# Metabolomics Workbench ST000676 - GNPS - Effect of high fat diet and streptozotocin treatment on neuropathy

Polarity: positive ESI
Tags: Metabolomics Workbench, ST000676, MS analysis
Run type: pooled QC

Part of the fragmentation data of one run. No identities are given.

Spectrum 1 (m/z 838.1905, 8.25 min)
LARGE (50-100%):
779.6124, 778.6097
MEDIUM (15-50%):
838.1812, 655.6204, 654.6155

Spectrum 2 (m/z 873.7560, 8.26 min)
LARGE (50-100%):
815.7005
MEDIUM (15-50%):
873.7510
SMALL (0-15%):
184.0732

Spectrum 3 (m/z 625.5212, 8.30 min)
LARGE (50-100%):
590.5231, 59.0627
MEDIUM (15-50%):
257.1134
SMALL (0-15%):
608.5520, 607.6047, 591.5228, 301.1417

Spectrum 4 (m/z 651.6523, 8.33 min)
LARGE (50-100%):
651.6506
SMALL (0-15%):
634.6660, 634.6385, 634.5994, 634.4092, 633.6611, 633.6265, 616.5471, 616.5173, 593.6193, 593.5910, 413.2669, 373.3257, 372.3138, 351.2877, 302.1375, 301.1416, 261.1143, 88.1074, 59.0620

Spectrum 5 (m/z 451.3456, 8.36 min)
LARGE (50-100%):
451.3448
MEDIUM (15-50%):
301.1419, 59.0622
SMALL (0-15%):
434.3137, 434.2769, 356.9428, 173.0797, 102.1289, 88.1143, 60.0807, 60.0655

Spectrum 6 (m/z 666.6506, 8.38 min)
LARGE (50-100%):
631.5616
MEDIUM (15-50%):
648.6269, 369.3391
SMALL (0-15%):
649.5750, 648.5894, 630.6304, 629.5560, 575.4873, 498.2806, 430.3592, 429.3818, 407.3070, 367.3355, 337.2802, 282.2778, 265.2654, 59.0629

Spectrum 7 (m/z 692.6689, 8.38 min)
LARGE (50-100%):
692.6669, 414.2679
MEDIUM (15-50%):
413.2664, 301.1384
SMALL (0-15%):
616.5976, 302.1440, 59.0619

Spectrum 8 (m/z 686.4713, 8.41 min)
LARGE (50-100%):
391.2846
MEDIUM (15-50%):
651.5577, 279.1588, 149.0218
SMALL (0-15%):
579.5356, 408.3160, 313.2712, 205.0855, 167.0331

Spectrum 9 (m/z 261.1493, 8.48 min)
LARGE (50-100%):
201.0460, 160.0216, 159.9984, 158.9952, 99.9813, 98.9740
MEDIUM (15-50%):
226.1788, 220.0556, 201.0720, 200.0207, 160.0154, 141.0040
SMALL (0-15%):
124.1174

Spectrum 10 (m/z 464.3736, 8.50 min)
LARGE (50-100%):
464.3676, 74.0987
SMALL (0-15%):
447.1186, 431.0803, 343.0142, 326.9852, 301.1342, 88.1113

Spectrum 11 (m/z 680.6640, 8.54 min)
LARGE (50-100%):
680.6669
MEDIUM (15-50%):
663.4565
SMALL (0-15%):
663.5682, 622.6138, 607.3922, 604.6065, 603.5256, 575.5065, 551.3330, 547.4712, 519.4395, 495.2674, 491.4076, 463.3797, 439.2002, 435.3478, 409.3344, 407.3146, 383.3155, 381.3007, 369.3506, 59.0628

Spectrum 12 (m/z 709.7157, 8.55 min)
LARGE (50-100%):
709.7195
MEDIUM (15-50%):
604.6080, 88.1130
SMALL (0-15%):
707.4861, 622.6182, 586.5962, 264.2693

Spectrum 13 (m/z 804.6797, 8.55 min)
LARGE (50-100%):
804.6855
MEDIUM (15-50%):
414.2705, 413.2671
SMALL (0-15%):
787.6596, 787.6341, 744.5592, 744.5377, 744.5076, 744.4782, 744.4335, 703.5575, 621.4878, 603.5214, 577.5218, 531.4017, 505.4003, 505.3720, 488.2967, 401.3002, 369.3507, 301.1396, 184.0733

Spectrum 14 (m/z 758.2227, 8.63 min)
LARGE (50-100%):
758.2228
SMALL (0-15%):
755.7924, 741.2068, 503.1086, 429.0891, 415.0385, 355.0711, 341.0169, 326.9669, 295.1017, 281.0521, 267.0013, 221.0833, 207.0324, 184.0729, 147.0647

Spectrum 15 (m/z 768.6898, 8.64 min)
LARGE (50-100%):
768.6866
SMALL (0-15%):
766.2385, 751.5502, 651.2071, 627.5574, 627.5291, 586.4407, 579.5637, 579.5372, 579.5121, 467.3725, 389.3026, 282.2782, 184.0743, 88.1125, 88.0788

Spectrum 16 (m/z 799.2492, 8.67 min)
LARGE (50-100%):
799.2523
MEDIUM (15-50%):
392.2874, 391.2848
SMALL (0-15%):
739.4471, 737.4240, 737.1174, 712.6690, 695.5596, 605.5461, 573.4824, 543.4515, 521.5015, 521.4838, 279.1588, 184.0735, 184.0616, 167.0322, 150.0250, 149.0213, 59.0613

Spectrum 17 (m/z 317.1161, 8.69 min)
LARGE (50-100%):
317.1144
MEDIUM (15-50%):
256.9606
SMALL (0-15%):
275.1649, 271.0621, 213.0428, 213.0109, 128.9527, 98.9807, 88.1125, 62.9837

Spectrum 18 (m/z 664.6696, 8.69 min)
LARGE (50-100%):
646.6391
MEDIUM (15-50%):
647.6760, 629.5391, 628.6321, 608.3867, 552.3149, 496.2719, 279.2859
SMALL (0-15%):
647.5331, 629.5652, 629.5113, 607.3734, 552.3394, 495.2729, 495.2463, 440.2086, 439.1982, 383.1443, 369.3425, 280.2840, 278.2795, 59.0633

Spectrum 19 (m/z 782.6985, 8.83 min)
LARGE (50-100%):
184.0726, 102.1272
MEDIUM (15-50%):
623.5040, 599.5010, 565.4773, 509.4250, 509.4012, 495.4389, 467.3939, 461.3537
SMALL (0-15%):
780.0638, 765.6320, 765.5981, 747.6384, 747.6049, 723.4815, 593.5010, 537.4648, 537.4433, 523.4714, 461.3788, 369.3486

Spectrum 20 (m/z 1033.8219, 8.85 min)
LARGE (50-100%):
1033.8293, 1016.8068
MEDIUM (15-50%):
611.5372, 308.2943
SMALL (0-15%):
748.5306, 643.6224, 642.6177, 609.5288, 413.2682, 310.3126, 282.2784

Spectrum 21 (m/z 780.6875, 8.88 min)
LARGE (50-100%):
780.6813
MEDIUM (15-50%):
745.6235
SMALL (0-15%):
763.6394, 763.6168, 744.4697, 744.4459, 733.5668, 727.6102, 721.4753, 715.5807, 698.6376, 597.4854, 577.5193, 549.4736, 521.4505, 493.3310, 475.3359, 474.3412, 369.3506, 222.0510, 184.0717, 102.1274

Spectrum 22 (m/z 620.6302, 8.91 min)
LARGE (50-100%):
620.6285
MEDIUM (15-50%):
602.6249, 266.2828
SMALL (0-15%):
525.2199, 354.3761, 284.2932, 280.2697

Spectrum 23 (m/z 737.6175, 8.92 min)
LARGE (50-100%):
737.6116
MEDIUM (15-50%):
632.6396, 88.1128
SMALL (0-15%):
735.3973, 720.5993, 720.5649, 702.6124, 702.5752, 677.4953, 650.6486, 638.6601, 614.6274, 579.5339, 432.2855, 282.2766, 264.2717, 59.0635

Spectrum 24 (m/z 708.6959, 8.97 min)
LARGE (50-100%):
708.6925
MEDIUM (15-50%):
411.3477, 59.0632
SMALL (0-15%):
706.4362, 691.5873, 650.6442, 632.6340, 603.5353, 575.5012, 547.4702, 521.4560, 519.4421, 491.4088, 465.3942, 463.3775, 437.3633, 435.3453, 409.3303, 264.2677, 263.2358

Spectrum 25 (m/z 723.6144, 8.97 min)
LARGE (50-100%):
632.6329
MEDIUM (15-50%):
723.6155, 650.6450, 74.0978
SMALL (0-15%):
706.5098, 663.4526, 614.6169, 370.3554, 369.3508, 264.2675

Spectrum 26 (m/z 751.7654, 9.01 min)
LARGE (50-100%):
751.7647
MEDIUM (15-50%):
632.6328, 102.1283
SMALL (0-15%):
711.3775, 710.3924, 710.3581, 652.6492, 650.6727, 650.6429, 634.6562, 634.6277, 614.6152, 432.3490, 264.2704, 101.1094, 88.1134

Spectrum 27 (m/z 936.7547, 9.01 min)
LARGE (50-100%):
936.7449
MEDIUM (15-50%):
901.7271
SMALL (0-15%):
919.7380, 645.4881, 621.4876, 619.4670, 601.5167, 599.5001, 575.5048

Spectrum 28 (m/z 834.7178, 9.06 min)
LARGE (50-100%):
834.7140
SMALL (0-15%):
817.6943, 799.6852, 589.4838, 577.5180, 575.5047, 563.4643, 561.4519, 549.4895, 547.4731, 537.4507, 535.4380, 523.4752, 521.4547, 358.0695, 357.0672, 356.0720, 355.0715, 283.0493, 281.0516, 221.0834, 184.0733

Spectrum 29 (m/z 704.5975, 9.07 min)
LARGE (50-100%):
704.5878, 369.3521
MEDIUM (15-50%):
669.5612
SMALL (0-15%):
367.3361, 301.2163

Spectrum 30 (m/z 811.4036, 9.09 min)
LARGE (50-100%):
811.4083
MEDIUM (15-50%):
709.3748
SMALL (0-15%):
794.6682, 794.5897, 600.5066, 566.4900, 538.4572, 524.4749, 185.0741, 184.0729

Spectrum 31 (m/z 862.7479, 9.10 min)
LARGE (50-100%):
862.7389, 827.7108
SMALL (0-15%):
845.7078, 809.7025, 599.5071, 591.4968, 589.4711, 577.5162, 575.5067, 573.4860, 571.4705, 565.4843, 563.4667, 549.4855, 545.4504

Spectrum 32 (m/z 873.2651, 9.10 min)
LARGE (50-100%):
873.2614
MEDIUM (15-50%):
856.7254, 786.5937
SMALL (0-15%):
856.6500, 855.7445, 838.7010, 786.6208, 723.3156, 617.4866, 614.4904, 600.5217, 590.4943, 589.4708, 579.5295, 577.5133, 576.4954, 575.4636, 574.4348, 573.4779, 562.5005, 184.0793, 59.0642

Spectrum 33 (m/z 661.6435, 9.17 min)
LARGE (50-100%):
626.6121
MEDIUM (15-50%):
661.6446, 301.1406
SMALL (0-15%):
644.6299, 383.1435, 360.3535, 346.3412, 293.2075

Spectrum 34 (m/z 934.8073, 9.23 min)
LARGE (50-100%):
934.7996
MEDIUM (15-50%):
917.7289, 899.7728
SMALL (0-15%):
881.7594, 775.6445, 661.4840, 643.5331, 637.4844, 635.5133, 635.4612, 617.5148, 615.4995, 605.5508, 601.5154, 577.5205, 575.5018, 535.4450, 533.4249, 493.3861, 491.3735, 277.2137, 88.1133

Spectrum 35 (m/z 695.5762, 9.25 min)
LARGE (50-100%):
695.5772, 580.5386
MEDIUM (15-50%):
369.3496
SMALL (0-15%):
327.2354

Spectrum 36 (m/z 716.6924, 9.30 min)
LARGE (50-100%):
716.6914
MEDIUM (15-50%):
59.0625
SMALL (0-15%):
680.6180

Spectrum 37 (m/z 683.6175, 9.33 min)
LARGE (50-100%):
370.3560, 369.3522
MEDIUM (15-50%):
648.5794, 368.3405, 367.3354

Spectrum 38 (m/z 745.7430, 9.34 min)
LARGE (50-100%):
745.7402
MEDIUM (15-50%):
687.5690, 88.1128
SMALL (0-15%):
727.6077, 685.6436, 680.6207, 679.6290, 604.5401, 383.3483, 319.2290, 317.2123, 184.0707, 88.0778

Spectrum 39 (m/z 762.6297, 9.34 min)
LARGE (50-100%):
680.6221, 465.3945
MEDIUM (15-50%):
601.5209, 573.4874, 545.4573, 519.4400, 491.4107, 463.3797
SMALL (0-15%):
745.6324, 702.6067, 575.5067, 547.4733, 517.4219, 489.3964, 467.4071

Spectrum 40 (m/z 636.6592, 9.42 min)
LARGE (50-100%):
636.6627
MEDIUM (15-50%):
618.6517
SMALL (0-15%):
619.6533, 619.6263, 619.5994, 601.5099, 562.5923, 368.3824, 341.0832, 339.2851, 337.2657, 286.3072, 268.2973, 264.2665

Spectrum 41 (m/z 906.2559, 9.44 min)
LARGE (50-100%):
906.2596
SMALL (0-15%):
893.7170, 889.6905, 889.2377, 871.7625, 870.7834, 633.5064, 615.4973, 604.5317, 579.5195, 578.5316, 503.1179, 429.0872, 415.0424, 369.1234, 355.0688, 341.0191, 295.1029, 281.0487, 267.0005, 221.0830, 207.0287

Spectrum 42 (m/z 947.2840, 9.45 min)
LARGE (50-100%):
947.2848
SMALL (0-15%):
944.7508, 930.8286, 887.6306, 664.5051, 59.0620

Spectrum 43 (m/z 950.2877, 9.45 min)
LARGE (50-100%):
950.2801
SMALL (0-15%):
947.7849, 947.7219, 933.7870, 933.7482, 914.7828, 891.6804, 890.6115, 890.4649, 868.7025, 672.6560, 521.1248, 520.3453, 102.1264, 59.0614

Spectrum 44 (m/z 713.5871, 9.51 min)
LARGE (50-100%):
496.4443, 468.4124, 440.3821
MEDIUM (15-50%):
524.4754, 495.4411, 467.4089, 439.3779
SMALL (0-15%):
552.5048, 523.4698

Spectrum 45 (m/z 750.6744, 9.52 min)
LARGE (50-100%):
750.6727
MEDIUM (15-50%):
88.1126
SMALL (0-15%):
748.2761, 589.5201, 577.5237, 575.5049, 563.5017, 561.4837, 549.4886, 521.4623, 505.4311, 493.4268, 491.4081, 479.4134, 477.3937, 465.3933, 463.3813, 453.3920, 451.3791

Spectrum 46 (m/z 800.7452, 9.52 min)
LARGE (50-100%):
782.7372, 718.6005
MEDIUM (15-50%):
800.7508, 502.4967, 264.2669
SMALL (0-15%):
783.6617, 738.4747, 717.5867, 601.5241, 599.5215, 561.4999, 527.3951, 520.5231, 518.4929, 505.4319, 481.4333, 479.4107, 393.2909, 392.2809, 391.2810, 236.2365, 184.0702

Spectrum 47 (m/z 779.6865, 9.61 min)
LARGE (50-100%):
779.6812
MEDIUM (15-50%):
744.6282
SMALL (0-15%):
762.6555, 762.6234, 761.6577, 743.6180, 743.4575, 726.6088, 714.5811, 578.5266, 576.5140, 573.4787, 523.3792, 504.4006, 490.3279, 474.3399, 474.3171, 473.3359, 237.0470, 222.0491, 221.0457, 59.0624

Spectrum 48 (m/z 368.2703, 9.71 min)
LARGE (50-100%):
368.2739, 89.1145, 88.1126
SMALL (0-15%):
323.3176, 199.9729, 90.1196

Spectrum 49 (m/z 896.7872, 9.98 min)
LARGE (50-100%):
879.7369, 601.5111, 599.4975
MEDIUM (15-50%):
603.5258, 600.5076, 598.4931, 597.4825, 575.4952, 574.4918, 573.4830
SMALL (0-15%):
893.9105, 861.7285, 651.5248, 625.5096, 624.5069, 602.5208, 596.4755, 577.5090, 576.5082, 548.4766, 338.2760, 337.2730

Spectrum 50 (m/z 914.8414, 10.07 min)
LARGE (50-100%):
603.5347
MEDIUM (15-50%):
897.7547
SMALL (0-15%):
615.4984, 601.5176, 88.1132

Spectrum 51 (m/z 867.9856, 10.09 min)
LARGE (50-100%):
523.4732
MEDIUM (15-50%):
851.7376, 623.5173, 611.8763, 595.4639, 580.5475, 564.8056, 563.7853
SMALL (0-15%):
851.6886, 799.6832, 612.8835, 597.5025, 594.5372, 579.5307, 575.5060, 571.4648, 568.4869, 565.7911, 563.8115, 550.5016, 313.2739, 88.1152

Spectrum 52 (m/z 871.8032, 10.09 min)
LARGE (50-100%):
854.7305, 598.4902, 576.5048, 575.5015, 574.4891, 573.4864
MEDIUM (15-50%):
836.7217, 600.5049, 599.5037, 597.4865, 572.4752
SMALL (0-15%):
868.9802, 602.5216, 601.5186, 578.5187, 571.4719, 337.2732, 313.2736, 263.2366, 262.2242, 261.2210, 243.2101

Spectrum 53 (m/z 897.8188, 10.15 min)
LARGE (50-100%):
880.7458, 602.5217, 600.5054, 599.5028, 598.4913
MEDIUM (15-50%):
862.7368, 601.5192, 597.4885
SMALL (0-15%):
894.9026, 626.5224, 624.5075, 623.5010, 604.5368, 576.5076, 575.5038, 574.4926, 573.4887, 339.2900, 337.2740, 263.2370, 262.2256, 261.2216

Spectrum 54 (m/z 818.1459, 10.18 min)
LARGE (50-100%):
601.5080, 575.4893, 551.4922, 547.4613, 545.4623, 521.4639, 519.4480
MEDIUM (15-50%):
818.1532, 801.7321, 800.7661, 800.7441, 800.6802, 782.7040, 601.5387, 577.5229, 577.5020, 573.5125, 573.4697, 545.4870, 545.4370, 523.4774, 520.5471

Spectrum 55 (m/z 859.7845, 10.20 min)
LARGE (50-100%):
842.7322, 602.5211, 600.5067, 564.5063, 562.4902, 561.4839, 560.4732
MEDIUM (15-50%):
841.8191, 601.5180, 599.4977, 588.5060, 586.4904, 574.4869, 563.5014, 559.4687
SMALL (0-15%):
824.7213, 604.5353, 585.4865, 578.5234, 576.5117, 573.4892, 538.4941

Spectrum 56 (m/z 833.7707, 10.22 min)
LARGE (50-100%):
815.8026, 576.5113
MEDIUM (15-50%):
578.5201, 560.4766, 538.4903, 536.4782, 534.4604, 524.4783
SMALL (0-15%):
816.7331, 816.6979, 798.7036, 577.5264, 575.4933, 566.5198, 562.4822, 561.4674, 559.5667, 559.4778, 548.4631, 537.4867, 535.4697, 239.2405

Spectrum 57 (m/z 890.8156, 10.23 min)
LARGE (50-100%):
890.8061
MEDIUM (15-50%):
579.5345
SMALL (0-15%):
873.7539, 617.5081, 605.5540, 603.5363, 591.4966, 586.5944, 577.5184, 575.5047, 264.2697, 88.1127

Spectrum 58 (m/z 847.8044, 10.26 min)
LARGE (50-100%):
602.5222, 576.5060, 574.4905, 573.4869, 550.4895, 549.4862, 548.4744
MEDIUM (15-50%):
830.7327, 601.5187, 575.5033, 552.5066, 551.5027, 547.4717
SMALL (0-15%):
845.0546, 812.7201, 604.5378, 578.5204, 577.5202, 524.4748, 313.2738, 263.2370, 261.2198

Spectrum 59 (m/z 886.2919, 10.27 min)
LARGE (50-100%):
886.2932
MEDIUM (15-50%):
868.8387, 867.8329, 613.8903, 581.8348
SMALL (0-15%):
877.7319, 869.7439, 613.5091, 601.5131, 600.4951, 599.5107, 590.5198, 589.5085, 588.5035, 587.5931, 587.4982, 582.8370, 580.8281, 565.5080, 564.5074, 563.5013, 264.2688

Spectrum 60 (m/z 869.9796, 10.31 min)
LARGE (50-100%):
782.5856, 599.5247, 575.5043, 573.4801
MEDIUM (15-50%):
853.7230, 853.6993, 811.6528, 801.6749, 782.5566, 782.5269, 603.5251, 601.5394, 599.4968, 597.4783, 573.5123, 572.5771, 572.5560, 571.4786, 551.5112, 523.4654, 233.1908, 88.1119

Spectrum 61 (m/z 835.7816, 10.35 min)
LARGE (50-100%):
578.5218, 576.5068, 562.4910, 561.4866, 538.4913
MEDIUM (15-50%):
590.5197, 577.5167, 575.5026, 564.5071, 550.4863, 537.4869, 536.4745, 535.4700
SMALL (0-15%):
818.7290, 589.5222, 563.5012, 552.5038, 549.4877, 548.4752, 547.4714, 313.2751

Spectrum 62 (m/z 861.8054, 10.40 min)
LARGE (50-100%):
604.5400, 602.5236, 588.5075, 576.5057, 564.5077, 563.5039, 562.4910
MEDIUM (15-50%):
844.7507, 843.8306, 603.5315, 601.5216, 590.5186, 587.5013, 575.5066, 574.4901, 566.5219, 561.4878
SMALL (0-15%):
589.5214, 578.5267, 577.5206, 573.4905, 565.5201

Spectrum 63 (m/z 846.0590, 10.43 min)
LARGE (50-100%):
601.5297, 575.4962, 573.4822, 549.4918, 547.4605
MEDIUM (15-50%):
828.7455, 827.7195, 827.6935, 758.5539, 575.5264, 551.5019, 547.4966, 546.5922, 184.0758
SMALL (0-15%):
829.7230, 828.8044, 758.6219, 758.5792, 601.4968, 548.4846, 548.4647, 546.5657
